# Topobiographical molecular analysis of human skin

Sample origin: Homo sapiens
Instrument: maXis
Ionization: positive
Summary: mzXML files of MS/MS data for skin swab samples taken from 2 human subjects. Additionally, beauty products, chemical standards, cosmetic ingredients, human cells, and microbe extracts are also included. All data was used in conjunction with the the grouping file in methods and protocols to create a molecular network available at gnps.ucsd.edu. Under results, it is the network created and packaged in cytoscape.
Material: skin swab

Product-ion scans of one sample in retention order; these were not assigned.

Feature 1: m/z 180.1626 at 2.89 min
101.098;161 107.070;575 108.074;74 110.032;44 111.016;43 119.053;114 121.028;43 123.080;69 126.043;202 128.059;107 131.038;61 132.042;43 132.062;43 137.093;41 145.016;92 145.125;72 154.075;379 163.028;145 163.134;999 164.133;102 169.096;41 175.064;112

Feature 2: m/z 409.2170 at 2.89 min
113.031;68 129.023;73 131.035;173 147.030;150 157.054;63 167.053;87 175.062;58 193.074;176 201.080;73 203.102;63 212.085;58 217.091;60 219.093;60 237.114;66 247.086;999 248.093;76 249.107;66 259.100;60 261.082;58 265.099;254 305.125;63 363.205;165

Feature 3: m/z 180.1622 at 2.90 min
97.966;68 101.096;248 102.104;71 107.071;999 108.073;124 109.073;81 113.039;74 116.965;78 119.053;211 126.042;174 128.060;223 129.022;149 132.063;78 140.058;71 145.015;118 153.065;158 154.075;583 163.026;143 163.132;968 164.032;71 164.136;180 175.065;183

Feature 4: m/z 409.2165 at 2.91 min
113.027;122 114.028;79 131.059;83 132.044;95 157.058;158 167.058;130 185.117;142 193.074;241 211.079;83 217.047;87 231.038;91 245.133;95 247.084;999 247.167;91 249.108;95 255.087;118 259.107;83 265.095;237 305.163;142 327.184;79 357.145;79 363.207;288

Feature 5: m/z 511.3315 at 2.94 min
97.065;50 120.085;46 137.021;62 152.045;55 181.048;177 267.156;999 268.160;180 269.162;50 272.174;50 285.120;46 317.075;46 327.130;53 337.106;53 343.106;55 363.163;48 382.129;50 393.163;53 399.174;48 458.214;57 477.270;48 482.510;48 509.266;69

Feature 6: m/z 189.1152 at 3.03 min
91.057;75 97.100;166 101.040;56 107.088;163 111.083;54 112.048;72 125.096;999 126.101;104 127.102;72 135.081;54 136.080;62 143.106;142 145.100;51 153.091;150 153.973;62 160.051;54 167.976;59 171.103;539 172.104;131

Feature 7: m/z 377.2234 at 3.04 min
97.101;43 105.039;18 107.085;36 123.042;20 125.096;142 135.082;37 143.107;40 145.100;19 153.093;42 171.102;999 171.128;22 172.104;69 189.043;20 189.112;847 190.115;114 236.966;19 244.014;20 261.053;21 303.085;22 356.042;22 360.116;24 375.188;27

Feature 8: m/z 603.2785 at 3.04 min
131.087;30 153.023;44 191.036;36 209.047;198 227.061;380 228.067;64 234.073;29 245.070;380 246.073;103 247.071;67 263.080;132 264.083;68 281.086;35 413.149;29 414.083;32 415.164;999 416.167;216 417.164;50 419.155;33 433.172;80 499.168;29 558.794;32

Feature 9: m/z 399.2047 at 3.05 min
129.100;49 133.091;51 157.042;42 157.072;44 185.115;42 211.094;999 212.100;154 229.042;40 229.089;95 229.138;40 239.088;80 251.121;49 259.052;42 262.050;42 268.025;40 271.063;49 308.202;53 309.128;46 349.191;42 356.124;42 383.160;215 397.199;110

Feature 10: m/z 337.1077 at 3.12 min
105.035;60 121.043;60 131.052;60 147.986;72 149.132;75 169.105;75 171.122;63 181.052;66 251.124;75 305.135;60 317.068;116 335.143;72 335.182;185 337.105;999

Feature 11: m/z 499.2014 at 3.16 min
102.051;593 116.067;750 151.034;593 182.059;625 199.093;718 208.990;687 228.122;937 233.076;593 235.050;718 283.159;656 295.095;750 323.175;687 329.089;687 332.154;625 337.101;999 406.163;687 415.658;687 455.324;656 462.291;687 465.263;750 484.231;812 497.153;625

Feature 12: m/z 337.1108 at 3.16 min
157.065;320 165.088;293 174.087;267 259.164;280 277.136;333 315.102;267 316.098;333 321.309;267 329.211;320 335.140;720 335.178;999

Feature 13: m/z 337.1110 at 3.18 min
93.072;118 121.059;123 151.095;135 152.062;135 166.063;118 193.083;141 203.102;129 231.129;112 240.159;118 251.243;141 261.178;123 303.159;118 335.149;182 335.181;999

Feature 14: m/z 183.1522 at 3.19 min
90.862;55 97.966;117 97.992;52 115.964;52 123.048;55 125.968;67 127.111;194 137.101;65 138.044;62 141.955;102 142.960;55 143.991;65 145.073;57 154.077;57 155.069;55 156.139;999 157.141;130 159.969;90 165.116;57 167.106;77 181.105;60 183.149;227

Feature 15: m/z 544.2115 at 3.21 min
133.090;69 140.048;47 153.053;153 154.061;47 155.031;41 155.072;51 155.100;41 172.068;46 181.049;999 182.051;160 185.082;147 199.061;110 199.100;41 210.129;40 233.078;63 275.090;63 283.174;57 325.090;69 331.173;41 337.104;185 343.103;397 344.113;77

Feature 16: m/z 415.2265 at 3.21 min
91.051;60 105.034;58 124.081;68 133.086;293 144.077;112 146.093;55 155.098;186 164.104;60 175.091;65 177.112;105 199.126;60 201.045;71 205.133;110 210.115;71 233.079;999 234.080;131 245.071;58 249.055;58 259.206;58 265.162;102 276.158;65 388.106;71

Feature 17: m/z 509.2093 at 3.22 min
133.088;47 140.049;41 149.095;41 151.068;41 153.058;56 167.043;41 181.022;43 181.049;999 182.051;190 183.054;47 198.051;41 199.060;162 200.065;92 233.077;83 267.036;47 325.090;105 328.123;45 341.824;49 343.100;196 344.105;90 348.137;55 401.151;49

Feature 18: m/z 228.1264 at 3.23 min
105.034;361 106.035;44 117.005;31 127.112;34 137.097;32 140.145;31 144.041;28 145.935;31 149.060;999 150.063;193 160.991;34 181.042;31 185.035;34 189.049;31 197.012;29 207.050;35 208.051;29 211.099;85 212.100;31 215.019;56

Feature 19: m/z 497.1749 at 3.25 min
105.066;40 110.034;58 123.046;40 125.060;115 139.040;55 151.039;999 152.044;44 153.056;132 154.061;78 169.049;295 184.070;47 185.080;295 275.086;57 276.089;41 279.145;52 295.083;197 297.142;73 311.104;57 313.094;239 314.091;80 382.218;55 494.682;44

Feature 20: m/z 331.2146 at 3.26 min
105.032;149 105.072;137 106.036;155 120.024;143 137.016;155 139.057;155 149.058;999 150.061;124 159.029;143 163.112;124 167.070;174 169.120;167 185.113;137 191.924;124 194.092;124 195.041;137 195.085;130 208.082;130 286.074;130 313.031;273 313.270;130 329.193;198

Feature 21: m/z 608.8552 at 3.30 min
133.085;538 157.017;230 209.084;230 217.103;230 222.153;259 303.068;230 305.157;230 365.139;336 437.246;288 513.740;230 593.353;230 597.855;605 598.371;336 599.384;250 600.335;778 600.833;768 601.337;240 601.839;269 602.341;250 606.364;999 606.876;864 607.299;336

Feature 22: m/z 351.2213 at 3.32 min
141.076;633 178.131;699 195.143;732 209.087;666 219.082;732 252.158;666 263.126;732 277.212;732 279.125;732 293.176;766 317.199;699 333.205;666 349.101;666 349.159;999 349.203;433

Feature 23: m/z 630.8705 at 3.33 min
136.061;175 179.123;223 239.149;256 261.122;256 349.182;223 365.140;216 437.245;324 459.449;189 465.160;182 481.259;297 611.363;209 619.871;756 620.370;236 620.861;283 622.344;776 622.847;601 623.347;364 623.798;202 623.862;256 628.382;999 628.738;175 628.886;789

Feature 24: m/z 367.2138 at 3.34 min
109.065;55 117.076;55 120.081;52 121.098;49 175.111;52 193.091;57 194.084;52 218.079;62 233.116;55 251.125;107 252.134;55 275.160;57 291.162;83 293.140;94 299.084;62 302.190;57 309.165;151 310.173;57 333.173;55 365.134;999 365.196;133 367.211;169

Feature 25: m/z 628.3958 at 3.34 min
95.087;285 129.050;262 137.055;369 144.070;333 155.071;428 234.125;297 265.135;262 305.157;381 335.154;285 346.177;416 349.181;262 350.185;369 365.138;523 366.124;274 608.303;523 619.870;428 620.860;488 621.375;321 622.359;999 622.849;392 625.363;274 625.870;274

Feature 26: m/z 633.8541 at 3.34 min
112.075;136 119.085;136 133.083;247 169.051;148 185.122;148 201.050;148 263.184;148 305.158;216 321.056;136 331.202;136 393.205;234 437.242;179 451.248;142 470.759;179 555.429;167 622.340;339 622.846;395 630.858;802 631.362;420 631.866;444 632.318;203 633.848;999

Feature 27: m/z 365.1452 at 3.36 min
99.047;558 110.039;646 131.084;676 132.072;617 134.028;676 163.114;588 167.066;646 173.102;764 195.141;764 202.109;735 217.100;588 219.108;617 221.117;617 228.050;705 242.064;852 251.131;999 291.164;970 293.140;588 304.191;646 309.163;970 341.050;588 349.183;705

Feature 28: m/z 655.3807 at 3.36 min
98.031;74 113.056;81 221.139;103 261.126;78 337.100;113 338.106;87 417.212;81 437.238;110 519.614;78 525.288;84 565.289;84 578.305;87 591.325;110 643.408;84 644.361;288 644.860;171 645.364;162 647.284;81 652.344;223 652.875;999 653.373;456 653.873;501

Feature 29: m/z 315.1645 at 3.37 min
105.033;159 107.049;65 123.039;71 127.075;65 149.060;999 157.062;74 165.124;65 186.070;77 199.075;94 211.076;207 224.176;71 225.089;210 227.168;77 232.091;65 237.089;94 242.129;68 245.235;68 279.138;783 280.139;343 281.144;105 296.188;88 297.151;133

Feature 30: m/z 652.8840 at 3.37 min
133.086;540 144.077;270 261.129;490 267.979;250 288.152;240 305.158;430 331.178;340 331.209;240 337.102;969 371.224;240 389.180;240 437.236;260 481.262;310 525.290;250 630.834;390 641.877;580 642.380;370 642.874;310 644.355;590 644.867;609 650.395;869 650.898;999

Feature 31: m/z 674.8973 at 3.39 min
131.068;112 137.056;166 176.049;77 196.110;74 246.142;74 287.152;74 331.185;86 337.103;126 349.179;114 437.239;103 481.270;146 544.793;94 552.061;80 654.319;106 655.378;103 663.902;129 664.393;100 666.373;229 666.870;189 667.382;89 672.406;999 672.910;664

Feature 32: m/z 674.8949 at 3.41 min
123.080;142 133.086;242 183.115;148 226.141;148 241.146;142 327.198;195 337.101;195 349.176;408 351.181;154 365.138;296 379.122;148 437.238;207 482.269;165 525.292;183 657.364;160 663.889;242 664.889;230 666.363;307 666.865;207 672.409;733 672.913;301 674.885;999

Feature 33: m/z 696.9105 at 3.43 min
111.047;149 133.085;206 184.076;124 226.120;134 239.109;124 321.130;124 323.147;129 337.109;124 367.190;139 393.202;201 394.211;124 419.229;180 437.240;170 653.339;155 685.903;155 686.409;299 688.385;309 688.881;237 689.399;129 693.775;129 694.422;999 694.923;659

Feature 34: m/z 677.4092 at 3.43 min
120.085;140 133.086;140 144.077;153 147.080;140 154.091;140 155.088;165 191.110;229 219.014;134 227.804;140 261.139;134 294.204;146 297.145;140 337.104;312 338.100;153 365.136;999 512.195;146 524.215;153 655.733;153 667.379;140 674.884;337 675.142;185 675.897;172

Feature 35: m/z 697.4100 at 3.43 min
101.071;329 103.076;315 111.081;329 133.086;855 235.126;342 256.078;315 305.156;447 331.179;342 349.188;526 393.210;355 437.238;868 525.294;447 551.309;355 685.902;460 686.390;329 686.916;605 688.380;473 688.886;434 689.410;329 694.422;986 694.919;999 695.422;881

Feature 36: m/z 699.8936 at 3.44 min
105.070;150 133.086;163 197.115;163 199.065;176 287.181;176 351.084;163 355.989;157 361.203;163 371.125;163 437.241;216 481.256;170 525.294;196 544.403;183 559.739;176 613.842;163 653.322;163 696.186;170 696.894;718 697.225;183 697.325;157 697.401;999 697.898;352

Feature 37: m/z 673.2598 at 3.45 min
115.061;120 125.059;192 137.059;116 151.039;803 163.075;160 164.078;92 169.045;168 181.051;212 189.098;108 236.146;104 247.145;92 277.073;160 309.215;108 312.187;104 313.091;999 327.162;124 407.908;128 431.225;96 433.759;116 453.180;100 525.782;108 667.053;116

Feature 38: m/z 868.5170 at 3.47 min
107.079;37 109.061;37 129.064;38 141.187;47 177.090;33 193.138;35 205.048;33 223.108;35 225.174;38 241.087;35 275.121;35 299.136;35 300.220;42 334.121;35 398.328;50 633.364;37 680.787;35 706.455;38 722.471;35 774.727;35 837.980;42 868.504;999

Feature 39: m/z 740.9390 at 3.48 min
121.065;93 131.076;97 133.024;93 149.098;93 178.065;106 216.126;93 219.800;102 257.152;114 261.140;106 265.147;106 269.135;93 280.053;110 287.148;102 393.213;93 729.928;175 730.446;114 732.390;122 738.440;300 738.690;97 738.955;284 739.227;191 740.929;999

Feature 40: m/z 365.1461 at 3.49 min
131.002;558 137.095;675 147.114;617 155.112;587 170.091;617 190.088;617 209.059;558 209.119;558 217.156;881 223.058;558 263.142;793 287.100;734 291.133;617 303.190;587 305.128;558 329.136;558 363.179;999 363.211;500

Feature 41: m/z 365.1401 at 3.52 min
99.077;56 115.071;46 123.115;54 163.119;46 165.091;56 167.074;51 183.123;49 192.114;46 207.083;51 209.113;49 211.158;49 213.038;51 214.044;68 215.126;68 267.108;54 285.140;49 306.164;49 335.179;63 353.095;63 363.182;49 363.220;83 365.135;999

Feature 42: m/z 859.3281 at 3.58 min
91.055;89 148.119;89 149.096;101 181.046;101 190.064;105 205.125;105 266.114;97 336.068;101 371.094;105 394.141;84 441.151;999 442.157;148 443.137;97 473.222;97 522.119;84 532.184;101 593.144;93 622.384;97 644.909;97 745.106;93 757.038;89 769.804;105

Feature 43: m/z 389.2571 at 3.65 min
104.057;360 148.056;410 167.073;442 177.053;328 183.106;360 189.070;360 215.139;360 227.128;557 231.123;360 240.156;344 245.132;410 258.186;393 260.042;360 273.234;344 279.102;360 351.130;573 355.202;344 369.122;426 370.137;393 373.185;999 374.204;360 387.173;344

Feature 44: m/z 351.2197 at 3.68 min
106.069;410 111.078;357 135.982;410 151.091;375 157.092;428 159.893;464 165.124;428 172.016;339 195.096;464 197.067;428 205.156;339 224.152;339 227.216;375 247.085;392 252.111;375 275.085;517 290.035;339 306.143;696 331.209;446 335.012;392 349.151;339 349.195;999

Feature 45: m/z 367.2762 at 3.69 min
117.074;83 117.091;90 139.074;69 147.146;62 193.119;65 195.101;156 200.085;69 205.116;76 225.081;69 225.117;69 233.170;69 237.097;69 240.156;80 243.160;69 245.045;69 251.181;69 274.159;72 289.118;101 290.177;80 347.182;51 365.137;999 365.193;163

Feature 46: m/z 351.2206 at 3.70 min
115.084;160 131.071;152 151.098;144 155.038;160 171.120;152 205.153;160 209.112;144 214.923;152 215.110;160 216.921;176 225.129;160 237.027;176 263.035;168 287.050;152 317.220;152 323.154;200 335.216;152 342.237;168 349.167;104 349.195;999

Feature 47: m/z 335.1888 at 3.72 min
99.045;785 107.046;750 127.071;678 149.063;821 150.062;678 161.094;892 181.062;821 185.108;892 239.128;821 247.079;821 247.173;785 279.019;678 289.186;678 292.172;821 295.092;750 327.306;821 327.968;678 332.245;750 333.168;999

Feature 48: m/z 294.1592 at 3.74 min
111.009;67 131.089;50 133.052;59 135.084;59 155.109;52 157.050;999 158.053;124 159.054;107 167.036;52 191.143;59 193.157;52 203.092;495 204.096;102 209.119;81 212.175;57 213.071;140 231.086;86 277.123;143 277.160;105 277.934;52 278.216;67 279.189;55

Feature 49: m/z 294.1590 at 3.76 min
109.102;83 128.062;110 133.049;119 157.049;999 158.052;104 175.148;72 181.036;72 190.083;69 194.078;69 199.149;69 201.124;72 202.109;69 203.090;590 209.118;113 213.076;164 219.138;89 225.040;69 237.092;122 247.082;81 251.133;81 261.130;72 279.141;81

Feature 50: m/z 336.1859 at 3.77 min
120.085;384 129.064;365 142.967;365 149.020;365 154.961;480 155.068;423 158.977;384 177.095;403 179.006;403 249.987;442 272.166;999 275.058;423 275.147;384 290.183;403 291.031;365 291.177;365 296.295;365 297.145;442 299.211;423 336.189;480

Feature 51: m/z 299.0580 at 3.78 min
97.029;53 158.978;141 160.972;77 161.097;47 164.065;53 175.177;47 200.986;66 202.980;94 211.005;49 237.087;53 239.234;51 255.009;54 257.003;73 257.246;178 258.246;62 259.003;69 263.158;73 275.252;62 279.139;62 297.054;999 297.151;112 297.239;73

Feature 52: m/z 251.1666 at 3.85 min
95.089;311 105.031;344 133.102;344 133.964;344 135.082;377 139.074;377 153.931;311 154.025;344 157.082;328 161.132;344 171.073;377 176.062;311 177.058;393 188.074;360 216.096;377 217.194;328 229.107;328 231.112;541 233.155;246 249.102;360 249.147;999

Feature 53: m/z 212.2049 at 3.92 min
97.070;56 99.043;64 105.035;93 109.063;58 111.047;82 117.091;58 119.087;74 123.044;58 125.097;53 133.100;53 135.114;64 147.070;64 149.059;159 155.145;77 156.144;50 161.971;58 169.063;53 188.969;56 193.124;58 195.113;72 200.127;66 212.201;999

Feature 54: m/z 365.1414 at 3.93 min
118.063;59 163.079;49 165.091;61 227.124;49 236.127;59 265.080;51 269.073;49 283.172;56 287.188;64 293.216;51 323.701;54 345.167;54 349.211;49 355.194;69 362.300;51 363.140;49 363.188;36 363.222;92 365.136;999

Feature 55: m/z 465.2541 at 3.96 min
109.110;68 114.092;68 122.098;65 181.078;68 183.101;75 194.098;65 223.135;68 227.124;999 228.131;75 249.906;78 261.110;474 262.114;222 263.109;68 265.139;68 301.054;68 311.232;68 343.128;72 393.182;65 404.030;72 435.197;75 446.200;82 463.262;130

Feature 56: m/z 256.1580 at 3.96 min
101.055;25 105.035;273 105.072;26 106.034;18 117.093;24 129.059;30 130.923;26 135.045;26 154.163;23 163.025;23 163.075;999 164.078;122 181.161;27 184.168;30 195.141;26 219.211;37 221.132;29 231.932;24 239.131;18 246.095;26 249.105;23 254.290;25

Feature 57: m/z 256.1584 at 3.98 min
91.053;12 99.079;11 105.034;140 106.037;13 119.922;12 122.104;12 123.117;13 127.077;11 162.794;11 163.076;999 164.079;102 165.079;13 173.049;12 180.060;13 196.181;12 197.090;16 211.142;13 212.206;14 226.109;12 236.091;12 236.127;12 239.127;25

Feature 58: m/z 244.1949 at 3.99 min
94.073;45 107.086;56 120.910;51 121.100;96 127.870;45 133.099;51 149.137;51 163.148;184 164.152;51 173.128;83 180.174;163 181.159;222 183.074;45 193.096;51 198.184;158 208.172;240 209.068;49 222.111;49 226.180;999 227.184;184 227.228;53 229.165;53

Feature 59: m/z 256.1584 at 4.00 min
105.033;375 106.038;51 117.087;40 157.119;53 158.105;49 160.988;44 163.075;999 164.079;167 165.082;34 183.117;63 212.198;49 219.206;47 237.219;40 239.127;40 241.112;40

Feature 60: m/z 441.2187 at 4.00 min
107.083;200 108.938;200 114.103;253 117.093;242 175.132;337 205.157;242 225.057;326 231.123;231 233.167;389 253.103;210 257.093;231 263.164;284 300.144;210 310.233;210 369.216;221 370.214;210 393.230;231 412.119;210 425.308;999 426.317;347 439.229;337 439.299;305

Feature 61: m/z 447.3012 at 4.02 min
95.889;61 99.046;61 113.058;64 122.071;61 125.097;83 127.074;70 155.070;101 212.102;61 214.981;61 231.159;67 243.126;70 243.948;67 373.092;61 373.173;70 399.142;61 409.166;104 410.224;120 411.195;64 413.212;92 433.206;999 434.209;147 435.218;104

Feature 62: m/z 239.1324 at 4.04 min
105.033;246 106.036;18 107.037;11 117.091;86 120.085;12 123.042;32 131.039;14 161.130;10 163.075;999 164.079;156 165.079;11 181.090;11 195.137;10 219.105;11

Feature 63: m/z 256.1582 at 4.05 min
91.055;14 95.083;11 99.079;12 105.033;142 106.038;62 111.080;11 117.091;118 123.041;21 154.074;11 157.102;13 160.991;11 163.076;999 164.079;154 191.062;12 197.012;13 206.092;26 209.064;14 215.021;14 221.113;11 236.095;12 239.128;47 240.128;22
